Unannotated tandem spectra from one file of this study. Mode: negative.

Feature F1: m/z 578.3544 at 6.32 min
(578.3547, 100)

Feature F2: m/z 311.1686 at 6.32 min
(309.1741, 39)  (311.1685, 100)

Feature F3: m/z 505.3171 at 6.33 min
(280.2369, 43)  (505.3199, 100)

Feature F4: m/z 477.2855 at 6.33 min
(473.2906, 72)  (477.2855, 100)

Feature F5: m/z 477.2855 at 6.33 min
(477.2817, 100)

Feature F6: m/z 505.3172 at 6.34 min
(112.9857, 12)  (174.9561, 6)  (265.1478, 66)
(266.1513, 8)  (293.2122, 14)  (455.1711, 8)
(457.1870, 9)  (501.1766, 100)  (502.1800, 29)
(503.1809, 5)

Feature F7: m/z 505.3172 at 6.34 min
(280.2366, 31)  (505.3239, 100)

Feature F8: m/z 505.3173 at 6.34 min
(280.2363, 100)

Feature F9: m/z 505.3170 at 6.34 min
(505.2130, 40)  (505.3521, 100)

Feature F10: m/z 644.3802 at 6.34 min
(644.3804, 100)

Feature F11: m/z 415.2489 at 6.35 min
(111.0450, 19)  (415.2482, 100)

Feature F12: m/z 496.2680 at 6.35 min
(496.2678, 100)

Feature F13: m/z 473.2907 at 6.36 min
(473.2907, 100)

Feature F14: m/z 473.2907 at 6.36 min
(429.3017, 7)  (473.2905, 100)

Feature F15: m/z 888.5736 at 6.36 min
(888.5736, 100)

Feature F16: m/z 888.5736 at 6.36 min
(96.9602, 12)  (265.1481, 100)  (888.5748, 6)

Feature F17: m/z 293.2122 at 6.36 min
(95.0502, 5)  (293.2124, 100)

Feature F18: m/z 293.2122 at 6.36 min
(113.0973, 3)  (293.2125, 100)

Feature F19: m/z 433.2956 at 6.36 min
(78.9589, 20)  (152.9959, 100)  (158.0221, 14)
(371.2959, 15)  (433.2997, 66)

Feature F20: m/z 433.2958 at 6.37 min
(78.9589, 22)  (152.9959, 100)  (158.0220, 19)
(371.2957, 17)  (415.2854, 11)  (433.3006, 62)

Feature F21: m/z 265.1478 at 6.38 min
(265.1478, 100)

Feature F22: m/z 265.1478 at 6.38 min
(96.9601, 27)  (265.1479, 100)

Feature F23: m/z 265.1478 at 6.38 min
(96.9601, 32)  (265.1481, 100)

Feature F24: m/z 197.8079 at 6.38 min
(160.8421, 26)  (162.8392, 68)  (197.8080, 100)

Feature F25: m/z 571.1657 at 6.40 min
(571.1657, 100)

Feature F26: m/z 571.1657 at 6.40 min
(78.9589, 6)  (149.0009, 4)  (571.1663, 100)

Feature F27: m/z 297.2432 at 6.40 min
(297.2433, 100)

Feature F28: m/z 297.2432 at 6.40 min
(297.1536, 86)  (297.2435, 100)

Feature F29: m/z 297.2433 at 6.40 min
(279.2329, 7)  (297.2435, 100)

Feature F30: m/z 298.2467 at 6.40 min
(280.2367, 7)  (298.2466, 100)

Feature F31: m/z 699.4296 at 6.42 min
(61.9881, 100)  (341.2197, 1)  (636.4341, 2)

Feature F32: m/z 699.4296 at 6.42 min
(61.9881, 100)  (636.4345, 1)

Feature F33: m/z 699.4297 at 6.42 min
(61.9880, 100)  (341.2190, 2)  (636.4346, 3)
(699.4308, 28)

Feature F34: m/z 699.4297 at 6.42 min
(61.9880, 100)  (341.2196, 2)  (636.4341, 3)
(699.4306, 27)

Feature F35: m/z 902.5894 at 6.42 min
(902.5895, 100)

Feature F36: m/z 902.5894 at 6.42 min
(96.9600, 13)  (265.1478, 100)  (902.5901, 7)

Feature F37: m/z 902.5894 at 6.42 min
(96.9602, 11)  (265.1481, 100)  (902.5908, 9)

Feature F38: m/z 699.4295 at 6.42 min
(61.9880, 100)  (341.2193, 1)  (636.4351, 1)

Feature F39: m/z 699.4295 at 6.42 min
(61.9880, 100)  (341.2198, 1)  (636.4350, 2)

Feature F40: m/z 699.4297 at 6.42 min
(61.9880, 100)  (341.2192, 2)  (636.4346, 4)
(699.4302, 36)

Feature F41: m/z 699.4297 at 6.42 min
(61.9881, 100)  (341.2193, 2)  (636.4341, 3)
(699.4295, 28)

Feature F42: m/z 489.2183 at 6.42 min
(489.2183, 100)

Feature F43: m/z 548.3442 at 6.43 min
(548.3438, 100)

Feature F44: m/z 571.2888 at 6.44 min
(571.2888, 100)

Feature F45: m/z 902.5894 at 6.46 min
(96.9601, 11)  (265.1480, 100)  (902.5898, 9)

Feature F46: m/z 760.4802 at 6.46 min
(760.4803, 100)

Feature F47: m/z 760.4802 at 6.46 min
(96.9602, 10)  (265.1480, 100)  (760.4813, 13)

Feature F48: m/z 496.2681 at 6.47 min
(496.2682, 100)

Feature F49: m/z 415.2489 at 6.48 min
(415.2491, 100)

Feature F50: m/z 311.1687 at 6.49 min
(309.1741, 54)  (311.1687, 100)

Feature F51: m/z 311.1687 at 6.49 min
(155.1078, 9)  (311.1689, 100)

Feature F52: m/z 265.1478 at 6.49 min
(265.1478, 100)

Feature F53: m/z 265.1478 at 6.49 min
(96.9602, 32)  (265.1479, 100)

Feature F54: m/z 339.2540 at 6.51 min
(339.2540, 100)

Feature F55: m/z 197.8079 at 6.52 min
(160.8419, 25)  (162.8389, 64)  (197.8078, 100)

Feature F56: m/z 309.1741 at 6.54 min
(309.1743, 100)

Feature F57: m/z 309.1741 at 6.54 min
(96.9600, 17)  (309.1741, 100)

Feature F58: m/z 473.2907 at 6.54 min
(107.0503, 13)  (473.2906, 100)

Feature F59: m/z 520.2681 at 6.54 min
(520.2682, 100)

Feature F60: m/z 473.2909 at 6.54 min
(473.2909, 100)

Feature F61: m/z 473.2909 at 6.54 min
(473.1805, 9)  (473.2908, 100)

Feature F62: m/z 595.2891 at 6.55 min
(595.2891, 100)

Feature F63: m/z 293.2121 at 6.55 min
(293.2121, 100)

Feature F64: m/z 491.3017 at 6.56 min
(491.2240, 100)  (491.3006, 87)

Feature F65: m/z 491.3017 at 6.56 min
(487.3065, 66)  (491.3017, 100)

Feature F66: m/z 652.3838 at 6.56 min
(59.0135, 7)  (89.0245, 10)  (436.3431, 7)
(616.4072, 51)  (652.3843, 100)

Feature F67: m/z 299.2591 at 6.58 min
(299.2591, 100)

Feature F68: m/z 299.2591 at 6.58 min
(299.1518, 6)  (299.2592, 100)

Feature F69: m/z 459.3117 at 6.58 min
(325.2538, 63)  (385.2754, 11)  (441.3014, 33)
(459.3166, 100)

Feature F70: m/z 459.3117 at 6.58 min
(459.3176, 100)

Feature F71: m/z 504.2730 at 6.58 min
(504.2728, 100)

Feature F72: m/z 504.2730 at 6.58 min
(78.9589, 13)  (152.9959, 14)  (279.2331, 100)
(504.2690, 50)

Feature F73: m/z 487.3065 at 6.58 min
(441.3014, 100)

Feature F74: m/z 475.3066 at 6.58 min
(123.0817, 5)  (129.0558, 12)  (167.0715, 16)
(185.0820, 13)  (279.2330, 13)  (339.2694, 5)
(457.2957, 5)  (475.3095, 100)

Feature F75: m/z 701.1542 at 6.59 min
(701.1544, 100)

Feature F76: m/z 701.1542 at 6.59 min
(515.1059, 25)  (535.1117, 47)  (555.1186, 37)
(701.1547, 100)

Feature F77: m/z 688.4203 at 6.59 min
(688.4203, 100)

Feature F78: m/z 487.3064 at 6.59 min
(441.3010, 100)

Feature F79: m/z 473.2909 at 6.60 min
(112.9855, 47)  (116.9284, 29)  (249.1493, 25)
(295.2276, 54)  (299.2589, 16)  (441.3009, 29)
(457.1870, 23)  (459.3117, 100)  (460.3150, 31)
(473.2909, 17)

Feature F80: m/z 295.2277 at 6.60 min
(271.2278, 12)  (295.2277, 100)

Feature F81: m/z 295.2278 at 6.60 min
(295.2281, 100)  (295.2634, 8)

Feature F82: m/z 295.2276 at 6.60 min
(155.1443, 5)  (295.2279, 100)

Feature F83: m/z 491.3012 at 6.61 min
(78.9589, 62)  (152.9959, 100)

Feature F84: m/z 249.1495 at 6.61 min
(249.1495, 100)

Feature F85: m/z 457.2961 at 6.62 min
(457.2961, 100)

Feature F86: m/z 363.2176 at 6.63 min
(301.2174, 100)

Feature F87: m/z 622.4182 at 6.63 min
(622.4182, 100)

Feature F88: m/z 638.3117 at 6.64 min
(116.9286, 75)  (344.1979, 14)  (387.2041, 22)
(533.2646, 100)  (602.3353, 54)  (638.3102, 77)

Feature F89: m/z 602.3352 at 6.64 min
(602.3354, 100)

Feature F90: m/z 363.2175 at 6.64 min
(363.2178, 100)

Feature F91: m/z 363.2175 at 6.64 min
(301.2173, 100)  (363.2174, 63)

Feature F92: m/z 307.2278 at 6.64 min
(59.0136, 9)  (307.2279, 100)

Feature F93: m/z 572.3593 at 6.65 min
(572.3594, 100)

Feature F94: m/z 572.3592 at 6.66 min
(572.3607, 100)

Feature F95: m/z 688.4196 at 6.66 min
(686.4255, 8)  (688.4196, 100)

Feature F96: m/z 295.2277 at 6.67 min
(59.0135, 20)  (295.2280, 100)

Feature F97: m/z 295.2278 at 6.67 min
(59.0136, 30)  (295.2279, 100)

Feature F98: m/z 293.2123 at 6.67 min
(293.2124, 100)

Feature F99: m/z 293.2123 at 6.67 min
(71.0501, 11)  (293.2124, 100)

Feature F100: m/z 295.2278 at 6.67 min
(59.0135, 13)  (295.2278, 100)
